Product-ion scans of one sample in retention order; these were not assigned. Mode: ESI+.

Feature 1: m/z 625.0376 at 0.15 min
393.9718:27 415.9731:21 455.9885:24 475.9937:25 477.9902:44 540.0065:124 558.0165:40 622.0291:999 623.0323:214

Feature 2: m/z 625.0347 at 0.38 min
393.9708:25 455.9861:24 475.9958:32 477.9893:46 540.0059:133 558.0168:37 622.0290:999 623.0319:200

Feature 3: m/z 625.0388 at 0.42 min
393.9703:25 455.9868:22 475.9926:24 477.9908:43 540.0057:126 558.0176:33 622.0286:999 623.0319:210

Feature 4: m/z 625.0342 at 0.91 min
393.9696:32 455.9878:26 475.9935:29 477.9892:51 540.0052:129 541.0082:20 558.0168:39 622.0286:999 623.0314:206

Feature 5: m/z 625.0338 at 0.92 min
393.9695:27 413.9776:20 475.9945:29 477.9895:51 540.0069:121 558.0168:40 622.0283:999 623.0315:208

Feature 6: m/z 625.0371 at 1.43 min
393.9719:27 455.9872:20 475.9932:23 477.9888:42 540.0063:116 558.0178:38 622.0289:999 623.0319:203

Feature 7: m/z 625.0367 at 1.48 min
393.9703:26 455.9869:23 475.9957:26 477.9887:47 540.0062:121 558.0167:36 622.0292:999 623.0320:209

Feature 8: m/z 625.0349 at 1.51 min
393.9708:25 455.9879:25 475.9942:30 477.9886:46 540.0071:125 558.0187:37 622.0291:999 623.0317:204

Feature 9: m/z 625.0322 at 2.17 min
393.9715:30 475.9924:24 477.9897:49 540.0060:119 558.0162:36 622.0286:999 623.0322:210

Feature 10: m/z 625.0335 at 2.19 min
393.9698:27 455.9875:27 475.9949:31 477.9894:46 540.0073:118 558.0150:46 622.0286:999 623.0323:205

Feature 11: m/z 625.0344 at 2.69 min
393.9706:29 455.9893:22 475.9931:27 477.9890:44 540.0062:118 541.0106:21 558.0159:39 622.0289:999 623.0318:196

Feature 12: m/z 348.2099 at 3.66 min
84.0815:100 123.1170:27 128.1089:60 166.1579:27 184.1696:999 185.1724:107 191.0627:39

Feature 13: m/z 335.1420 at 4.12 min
81.0680:28 131.0027:27 163.0322:89 164.0402:792 165.0477:999 166.0525:83 167.0473:57 317.1332:191 318.1342:38 335.1410:395

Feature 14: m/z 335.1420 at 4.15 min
132.0693:28 163.0341:39 164.0399:999 165.0476:846 166.0425:57 167.0451:25 317.1306:249 318.1357:51 319.1274:31 335.1419:453

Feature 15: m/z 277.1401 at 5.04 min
164.0380:119 165.0474:152 173.0499:55 201.0080:44 201.0458:999 202.0491:84 219.0559:540 220.0612:127

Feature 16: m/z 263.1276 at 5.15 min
131.0602:54 247.0963:49 248.1059:204 249.1104:65 263.1285:999

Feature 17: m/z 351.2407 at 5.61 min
123.0809:44 133.0763:276 134.0807:42 163.0324:52 165.0501:113 203.1428:278 219.1732:999 220.1769:302 221.1811:57 235.0911:72 237.1074:43 254.1316:56 331.2224:40 349.1902:65

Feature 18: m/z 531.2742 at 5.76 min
91.0554:23 119.0856:999 120.0889:108 133.0649:142 135.0805:57 263.1267:80

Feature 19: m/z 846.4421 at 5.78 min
119.0856:150 135.0803:55 281.1384:45 300.1106:23 367.1483:22 415.2114:120 416.2151:35 437.1935:999 438.1973:71

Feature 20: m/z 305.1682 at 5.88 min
81.0705:25 150.0248:25 163.0330:98 164.0393:870 165.0478:999 166.0483:117 167.0441:25 305.1679:362

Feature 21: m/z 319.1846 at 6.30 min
164.0397:377 165.0473:999 166.0499:121 319.1839:501

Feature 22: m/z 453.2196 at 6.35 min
113.0594:20 123.0787:26 163.0330:32 195.0935:20 275.1704:23 363.1606:29 365.1321:33 393.2008:52 397.1591:37 421.1942:999 422.1979:280 423.1938:93 451.2047:24 453.2173:186

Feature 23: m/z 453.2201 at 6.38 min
163.0319:91 201.0924:45 209.0742:48 223.0924:52 271.1247:45 337.1430:45 387.1568:45 421.1949:999 422.1949:242 423.1941:90 453.2269:178

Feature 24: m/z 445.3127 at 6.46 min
165.0452:145 295.1458:71 369.1982:47 445.3118:999

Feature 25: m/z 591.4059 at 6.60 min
123.0405:19 195.1023:15 197.0824:16 318.2407:22 589.3788:18 591.4083:999

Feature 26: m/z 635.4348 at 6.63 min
318.2375:15 635.4347:999

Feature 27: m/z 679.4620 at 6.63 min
349.1614:19 351.1671:22 679.4594:999

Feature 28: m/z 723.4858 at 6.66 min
320.2558:44 721.4764:74 723.4891:999

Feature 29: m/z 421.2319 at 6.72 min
112.9905:65 141.0896:76 146.9819:630 164.9910:53 165.0499:59 203.0448:111 221.0545:249 235.1302:43 237.1085:63 320.2575:47 321.1417:699 322.1424:151 354.2367:102 419.1805:339 421.2290:999

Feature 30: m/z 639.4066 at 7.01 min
123.0820:26 209.0814:16 277.1075:22 279.1165:16 637.3945:17 639.4104:999

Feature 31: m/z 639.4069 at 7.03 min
137.0967:13 237.1091:16 249.1083:10 553.2940:13 639.4089:999

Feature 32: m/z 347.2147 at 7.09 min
80.9491:53 133.0778:59 164.0393:648 165.0483:999 167.0437:75 345.2339:63 347.2153:619

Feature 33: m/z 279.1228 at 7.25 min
106.0625:59 109.1040:32 131.0625:74 136.0234:41 159.0803:47 163.0347:223 164.0403:999 164.9217:35 165.0449:276 166.0346:45 186.0335:32 215.1432:187 247.1130:56 261.2197:38

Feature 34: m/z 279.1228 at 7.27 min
79.0536:40 95.0855:50 107.0687:39 123.0822:39 145.1032:32 147.1175:35 163.0341:258 164.0401:999 165.0474:310 187.1105:42 215.1425:150

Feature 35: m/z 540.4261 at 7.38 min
81.0722:40 102.0926:113 123.0427:100 123.1157:102 181.0828:105 209.0752:65 235.1301:64 239.1233:71 283.2646:328 284.2676:116 295.1547:60 335.1771:38 340.3203:999 341.3231:293 345.2378:57 366.3302:47 540.4230:258

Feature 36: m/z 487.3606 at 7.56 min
133.1019:122 209.0715:46 211.0695:52 223.0918:62 485.2537:46 487.3607:999

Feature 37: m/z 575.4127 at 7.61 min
82.9482:39 193.0874:51 197.0827:50 237.1078:42 343.2272:51 573.4077:38 575.4133:999

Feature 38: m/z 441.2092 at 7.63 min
109.0661:455 123.0426:999 133.0976:449 139.0379:550 165.0528:662 195.1004:520 237.1089:550 253.1055:538 255.1124:520 295.1481:544 381.1873:479

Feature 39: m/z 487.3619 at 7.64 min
209.0792:39 223.0949:63 485.1135:194 485.2573:39 487.3612:999

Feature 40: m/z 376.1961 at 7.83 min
81.0698:53 107.0744:43 107.0884:46 133.1019:46 164.0420:396 165.0482:999 166.0525:122 302.2444:802 303.2467:168 374.3000:76

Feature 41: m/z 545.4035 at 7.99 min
119.0848:50 120.0896:36 123.0423:65 123.1171:49 209.0814:50 217.0927:39 235.1342:39 545.4019:999

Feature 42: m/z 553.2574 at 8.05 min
83.0854:28 109.1013:27 123.0413:52 181.0814:50 195.0969:27 209.0782:42 209.1529:24 237.1086:31 295.1124:27 295.1508:43 307.1472:26 419.1837:69 480.2312:26 549.8517:27 550.3444:31 550.6411:64 551.6312:33 553.2545:999

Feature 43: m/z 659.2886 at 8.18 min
181.0856:47 197.0781:49 209.0772:45 211.0918:36 295.1172:41 369.1788:35 659.2864:999

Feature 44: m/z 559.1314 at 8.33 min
95.0876:32 121.0629:29 123.0381:74 137.0567:43 165.0493:35 181.0829:32 195.0977:47 209.0756:57 211.0930:34 225.0565:36 237.1095:96 253.1474:38 349.1691:30 357.0717:33 373.0972:35 557.2579:38 557.3300:34 559.1309:999

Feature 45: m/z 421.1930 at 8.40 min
123.0397:43 123.1149:28 165.0481:44 166.0484:22 193.0829:28 237.1097:22 251.1265:26 333.1587:23 363.1458:22 373.2701:26 393.1986:104 394.1995:29 419.3098:22 421.1947:999

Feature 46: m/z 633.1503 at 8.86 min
123.0416:89 137.0576:63 181.0854:49 183.0592:41 195.0975:76 211.0929:44 237.1101:62 239.0845:60 242.8502:49 295.1385:58 296.1530:42 311.1487:51 319.1528:44 325.1588:46 355.0724:46 357.0692:80 631.4700:49 633.1503:999

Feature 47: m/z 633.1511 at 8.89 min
123.0414:78 137.0541:53 181.0826:27 195.0989:26 197.0786:54 209.0799:26 237.1101:46 251.1219:28 267.1189:30 286.0137:27 295.1495:29 327.1436:34 329.1590:77 329.2422:27 355.0641:42 357.0712:47 631.4927:30 633.1487:999

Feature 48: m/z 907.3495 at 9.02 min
237.1068:12 297.1329:13 515.1916:13 907.3492:999

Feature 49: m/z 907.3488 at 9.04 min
123.0410:19 137.0543:20 197.0757:15 237.1128:18 309.1687:19 413.1792:14 907.3505:999

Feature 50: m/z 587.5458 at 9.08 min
137.0564:43 165.0511:58 179.0688:41 182.0849:51 195.1014:55 197.0776:142 209.0724:97 242.8428:37 253.1387:40 265.1006:46 267.1219:51 279.1190:38 283.1193:47 295.1534:36 327.1416:43 585.2940:46 585.4434:68 587.5495:999

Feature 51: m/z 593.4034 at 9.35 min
123.0424:89 181.0830:165 193.0844:144 221.1136:90 237.1099:125 251.1257:111 263.1189:77 265.1016:77 279.1202:108 293.1348:75 295.1494:124 309.1626:91 329.1602:109 349.1992:80 351.1688:89 481.2803:81 591.3093:144 593.4026:999

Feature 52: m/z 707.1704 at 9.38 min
123.0404:21 181.0844:17 197.0797:18 209.0788:21 223.0641:19 237.1117:38 311.1517:16 329.1467:18 355.0727:34 356.0698:21 357.0696:20 359.0277:19 367.1699:19 373.0998:20 399.1932:17 425.2193:16 704.3749:18 707.1671:999

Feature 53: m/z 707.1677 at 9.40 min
181.0804:27 195.0977:26 225.0431:24 235.1286:23 237.1044:23 269.1388:21 299.0574:21 323.1455:24 355.0652:26 356.0691:22 357.0639:25 359.0722:21 361.0282:25 365.1491:24 369.1891:22 373.1047:22 385.1852:32 707.1695:999

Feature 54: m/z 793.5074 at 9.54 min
137.0577:45 195.0981:32 197.0784:49 207.0989:22 209.0784:29 223.0971:35 235.1291:36 237.1098:54 285.1305:26 295.1576:29 311.1472:35 369.1928:23 385.1853:29 433.1797:23 451.2683:23 459.2228:23 535.3178:25 793.5068:999

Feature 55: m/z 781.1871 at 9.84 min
123.0414:48 179.0721:25 181.0814:28 197.0770:34 209.0851:25 223.0910:24 253.1042:22 267.1220:24 285.0087:27 309.1651:26 323.1426:23 353.1966:25 355.0677:40 356.0657:27 357.0667:90 369.1888:24 373.1003:35 781.1880:999

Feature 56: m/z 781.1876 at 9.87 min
123.0420:95 137.0573:63 165.0528:74 177.0861:48 181.0820:77 195.0981:67 197.0773:97 211.0907:51 223.0927:82 237.1065:93 239.1209:52 255.1231:53 311.1491:49 323.1452:51 355.0687:55 367.2007:50 457.2030:52 781.1886:999

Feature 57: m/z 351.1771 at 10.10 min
123.0396:242 179.0671:165 181.0848:132 193.0824:150 223.0972:89 233.1137:133 235.0941:463 237.1102:196 291.1494:98 293.1340:999 293.1722:86 294.1342:170 295.1176:110 295.1408:97 333.1645:86 349.1647:130 349.1913:256 351.1754:539

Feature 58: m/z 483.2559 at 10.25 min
123.0421:554 177.0874:304 179.0684:302 179.1032:152 181.0852:353 193.0819:201 195.1002:287 197.0772:153 209.0759:319 221.1192:140 223.0936:155 235.1281:208 237.1093:999 239.0872:157 295.1514:443 351.1789:179 481.2492:262 483.2600:328

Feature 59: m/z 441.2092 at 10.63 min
121.0625:262 123.0420:999 137.0567:640 179.0685:375 181.0835:434 193.0834:480 195.0985:312 197.0772:267 209.0805:246 211.0920:213 223.0921:201 237.1100:933 239.0872:213 251.1236:432 267.1171:226 295.1486:296 381.1873:232 439.2252:407

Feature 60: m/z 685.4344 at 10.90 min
123.0412:134 137.0574:72 181.0837:67 197.0785:54 209.0771:80 226.9504:54 237.1099:74 253.1011:37 255.1172:35 311.1425:43 323.1443:56 325.1633:49 329.1537:46 351.1777:52 369.1921:63 381.1859:57 683.3513:36 685.4346:999

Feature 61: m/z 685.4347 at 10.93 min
123.0423:22 137.0569:22 179.0681:11 181.0831:15 193.0814:13 197.0772:19 211.0939:13 237.1106:18 251.1244:15 295.1508:21 309.1641:13 311.1446:19 329.1541:12 369.1798:13 381.1862:14 385.1815:16 683.4152:13 685.4342:999

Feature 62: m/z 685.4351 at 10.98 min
123.0402:9 137.0573:11 177.0889:7 179.0704:7 181.0811:15 209.0753:7 211.0949:6 237.1093:12 251.1231:7 253.1424:6 295.1529:11 311.1408:7 323.1454:9 325.1625:8 369.1856:7 383.2024:7 683.3548:6 685.4348:999

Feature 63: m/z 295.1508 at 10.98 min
90.9761:165 123.0424:107 137.0574:64 158.9632:80 179.0671:999 180.0734:85 186.2222:66 195.0985:241 207.0974:50 209.0786:55 221.1127:55 235.0921:222 235.1319:104 237.1083:972 238.1110:120 293.1384:123 293.1704:55 295.1472:154

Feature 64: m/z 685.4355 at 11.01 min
123.0429:9 137.0573:8 181.0820:7 195.0992:7 209.0768:9 237.1071:7 251.1267:6 323.1414:6 325.1630:8 381.1917:6 685.4349:999

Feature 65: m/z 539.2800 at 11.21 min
123.0412:117 137.0576:72 177.0869:77 181.0831:149 193.0820:97 195.0975:121 209.0794:67 223.0947:93 237.1100:192 251.1248:54 281.2946:146 282.2787:999 283.2821:230 295.1503:119 299.3064:191 351.1727:60 537.2609:66 537.3022:78

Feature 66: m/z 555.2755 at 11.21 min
123.0412:999 137.0563:334 179.0690:575 181.0828:882 193.0828:453 195.0988:664 197.0779:405 209.0774:511 235.1317:348 237.1102:829 251.1228:461 255.1162:301 267.1229:336 295.1521:629 311.1465:352 552.6372:398 553.2886:425 555.2778:321

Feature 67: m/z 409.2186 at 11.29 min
123.0425:223 137.0593:151 177.0872:210 179.0661:588 179.1039:337 181.0816:184 195.0977:322 205.0434:146 209.0760:368 223.0925:369 237.1090:999 238.1148:147 277.1367:199 295.1490:166 349.1638:205 351.1784:292 407.2023:207 409.2169:548

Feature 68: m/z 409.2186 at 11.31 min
123.0425:492 163.0744:192 177.0900:172 179.0670:607 179.1039:276 181.0822:259 193.0836:187 195.0992:251 221.1130:282 223.0929:370 237.1091:999 277.1400:171 293.1346:246 349.1639:206 349.1941:185 351.1782:324 407.2007:263 409.2169:637

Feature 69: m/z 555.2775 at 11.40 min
123.0426:628 137.0570:489 158.9639:354 181.0836:999 193.0843:408 195.0987:322 209.0773:374 211.0930:259 235.1302:296 237.1086:773 251.1269:307 253.1418:258 277.1387:292 295.1506:520 309.1662:281 311.1429:325 552.6394:345 553.2914:431

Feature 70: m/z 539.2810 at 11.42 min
123.0421:336 179.0674:96 181.0828:150 193.0820:109 195.0986:97 223.0921:137 235.1321:109 237.1092:247 253.1396:99 277.1398:105 281.2942:144 282.2786:999 283.2820:203 295.1510:203 299.3051:115 537.2606:130 537.2998:107 539.2776:96

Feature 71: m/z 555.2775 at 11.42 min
123.0420:999 137.0571:539 158.9655:378 177.0879:475 179.0685:378 179.1012:324 181.0824:706 193.0817:366 195.0992:559 209.0776:368 223.0928:525 237.1102:819 251.1268:469 253.1034:353 295.1502:759 309.1615:318 553.2910:460 555.2800:309

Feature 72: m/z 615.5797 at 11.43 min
123.0412:103 137.0566:70 181.0824:90 183.0633:46 195.0981:73 197.0794:98 221.1163:42 237.1087:86 251.1246:78 255.1187:43 269.1343:42 295.1494:52 311.1449:77 323.1461:72 329.1560:73 369.1888:50 613.3184:40 615.5789:999

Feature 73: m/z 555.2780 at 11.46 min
123.0411:841 137.0573:346 177.0880:266 181.0824:515 193.0820:426 195.0985:659 197.0779:264 209.0792:403 226.9487:275 235.1308:364 237.1088:999 251.1245:421 253.1057:309 295.1500:625 311.1459:468 351.1766:301 553.2872:334 555.2782:266

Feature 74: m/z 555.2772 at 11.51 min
123.0417:999 137.0574:422 158.9639:491 179.0675:480 181.0840:767 193.0819:691 195.0967:476 197.0766:547 209.0785:447 226.9493:378 235.1302:393 237.1088:967 239.1231:370 251.1242:565 253.1040:429 295.1520:986 311.1445:381 553.2917:495

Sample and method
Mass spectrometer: maXis
Run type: blank
Dataset: SD Zoo - Rhino serum - 2020
Tags: Rhino, serum metabolome
Accession: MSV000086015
